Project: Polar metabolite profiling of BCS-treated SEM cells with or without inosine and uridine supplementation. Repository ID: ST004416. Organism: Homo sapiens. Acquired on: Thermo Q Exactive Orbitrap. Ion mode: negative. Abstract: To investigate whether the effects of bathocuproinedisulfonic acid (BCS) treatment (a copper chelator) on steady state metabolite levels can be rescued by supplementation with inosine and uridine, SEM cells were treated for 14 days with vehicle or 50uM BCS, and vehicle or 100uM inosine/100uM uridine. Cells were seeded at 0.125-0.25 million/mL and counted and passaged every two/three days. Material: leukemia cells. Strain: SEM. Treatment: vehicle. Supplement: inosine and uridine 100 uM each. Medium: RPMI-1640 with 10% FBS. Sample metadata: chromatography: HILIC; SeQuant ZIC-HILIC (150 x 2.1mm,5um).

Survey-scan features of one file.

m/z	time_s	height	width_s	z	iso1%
381.048	584	1.0e6	58	1	12
374.041	584	9.2e5	5	-	-
88.988	584	8.7e5	8	-	-
376.041	584	6.7e5	5	-	-
190.037	584	5.9e5	5	-	-
309.046	584	5.0e5	15	-	-
349.041	584	4.5e5	6	-	-
278.998	584	3.0e5	6	-	-
201.022	584	2.9e5	5	-	-
294.083	584	2.3e5	20	-	-
302.052	584	2.2e5	7	-	-
233.031	584	2.1e5	15	-	-
324.066	584	2.0e5	39	-	-
366.068	584	1.7e5	17	-	-
154.982	584	1.6e5	16	-	-
382.550	584	1.5e5	6	-	-
274.003	584	1.2e5	27	-	-
383.065	584	1.2e5	18	-	-
203.021	584	1.2e5	16	-	-
471.026	584	1.1e5	13	-	-
101.005	584	9.9e4	8	-	-
350.975	584	9.5e4	30	-	-
393.067	584	8.5e4	23	-	-
151.995	584	8.2e4	15	-	-
188.021	584	7.9e4	11	-	-
118.006	584	6.1e4	25	-	-
198.987	585	2.2e5	18	-	-
133.010	585	1.5e5	5	-	-
410.988	585	1.2e5	14	-	-
187.026	585	1.0e5	22	-	-
410.102	585	8.2e4	22	-	-
150.021	585	8.1e4	8	-	-
301.019	585	7.6e4	14	-	-
359.026	585	6.8e4	22	-	-
107.024	585	6.3e4	7	-	-
333.046	585	5.2e4	7	-	-
394.031	586	9.5e5	13	-	-
337.041	586	7.0e5	19	1	14
106.024	586	2.1e5	15	-	-
203.001	586	1.8e5	13	-	-
159.012	586	1.3e5	11	-	-
291.036	586	1.3e5	33	-	-
391.012	586	1.0e5	13	-	-
115.041	586	1.0e5	25	-	-
463.054	586	8.0e4	20	-	-
549.091	586	6.9e4	16	-	-
101.061	586	6.5e4	13	-	-
433.062	586	5.6e4	9	-	-
161.047	587	7.7e5	16	-	-
387.042	587	1.4e5	13	-	-
239.078	587	1.3e5	19	-	-
185.113	587	9.8e4	16	-	-
131.017	587	9.6e4	27	-	-
243.063	587	7.2e4	14	-	-
288.975	587	6.6e4	14	-	-
366.998	587	6.3e4	9	-	-
355.052	587	5.0e4	12	-	-
363.002	588	1.2e6	9	1	11
376.021	588	1.0e6	14	-	-
332.031	588	6.8e5	12	-	-
350.042	588	6.6e5	11	-	-
275.022	588	5.6e5	8	-	-
318.015	588	3.9e5	9	-	-
362.005	588	3.2e5	12	-	-
369.031	588	2.9e5	15	-	-
131.036	588	2.4e5	21	-	-
274.025	588	1.4e5	7	-	-
129.016	588	8.0e4	8	-	-
181.015	588	5.8e4	11	-	-
83.014	590	5.2e5	15	-	-
305.032	590	3.2e5	13	-	-
201.039	590	2.0e5	14	-	-
125.026	590	1.8e5	23	-	-
185.010	590	1.5e5	38	-	-
397.080	590	1.5e5	12	-	-
451.054	590	1.3e5	9	-	-
235.046	590	1.3e5	30	-	-
315.017	590	1.0e5	8	-	-
465.069	590	8.7e4	8	-	-
425.094	590	8.6e4	9	-	-
231.015	590	7.9e4	20	-	-
407.063	590	7.9e4	26	-	-
215.033	590	7.0e4	12	-	-
221.031	590	6.9e4	8	-	-
348.026	591	6.1e5	16	-	-
293.051	591	3.1e5	26	-	-
396.970	591	1.9e5	14	-	-
463.073	591	1.9e5	13	-	-
481.064	591	1.7e5	19	-	-
277.037	591	1.6e5	18	-	-
242.013	591	1.4e5	43	-	-
136.005	591	1.2e5	18	-	-
236.988	591	1.1e5	8	-	-
307.031	591	1.0e5	13	-	-
483.080	591	9.4e4	9	-	-
321.064	591	7.5e4	8	-	-
365.036	592	1.4e6	12	1	14
168.992	592	5.1e5	12	-	-
373.022	592	2.1e5	13	-	-
174.014	592	2.1e5	25	-	-
